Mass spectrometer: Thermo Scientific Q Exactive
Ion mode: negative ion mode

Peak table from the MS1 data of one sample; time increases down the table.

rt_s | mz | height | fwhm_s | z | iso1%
516 | 98.966 | 1.9e4 | 5 | - | -
517 | 118.994 | 5.8e4 | 34 | - | -
517 | 200.101 | 1.5e4 | 7 | - | -
517 | 156.944 | 1.5e4 | 29 | - | -
517 | 154.087 | 1.4e4 | 11 | - | -
517 | 141.036 | 2.8e4 | 20 | - | -
517 | 141.000 | 2.4e4 | 4 | - | -
517 | 158.090 | 1.7e4 | 15 | - | -
519 | 224.906 | 1.4e4 | 23 | - | -
520 | 98.956 | 5.3e4 | 35 | - | -
520 | 381.009 | 2.6e4 | 49 | - | -
520 | 271.119 | 1.4e4 | 15 | - | -
520 | 91.030 | 1.7e4 | 97 | - | -
520 | 276.931 | 1.5e4 | 17 | - | -
521 | 124.905 | 1.5e4 | 31 | - | -
522 | 200.945 | 5.7e4 | 28 | - | -
522 | 83.050 | 3.7e4 | 21 | - | -
522 | 152.043 | 1.4e4 | 18 | - | -
522 | 148.906 | 7.1e4 | 27 | - | -
522 | 105.955 | 6.9e4 | 18 | - | -
522 | 156.998 | 3.9e4 | 9 | - | -
522 | 98.966 | 1.6e4 | 5 | - | -
522 | 199.009 | 1.5e4 | 20 | - | -
522 | 140.036 | 1.4e4 | 27 | - | -
523 | 219.007 | 3.2e4 | 43 | - | -
523 | 282.948 | 3.2e4 | 23 | - | -
523 | 283.029 | 2.5e4 | 49 | - | -
523 | 74.033 | 1.7e4 | 30 | - | -
523 | 123.036 | 2.4e4 | 6 | - | -
523 | 400.868 | 1.9e4 | 7 | - | -
523 | 199.061 | 1.6e4 | 48 | - | -
523 | 227.129 | 1.5e4 | 13 | - | -
523 | 162.020 | 1.5e4 | 18 | - | -
524 | 139.015 | 1.7e4 | 18 | - | -
524 | 96.009 | 1.7e4 | 161 | - | -
524 | 179.035 | 1.5e4 | 60 | - | -
524 | 144.030 | 1.5e4 | 20 | - | -
525 | 105.955 | 5.9e4 | 5 | - | -
525 | 178.963 | 3.8e4 | 25 | - | -
525 | 118.942 | 3.2e4 | 26 | - | -
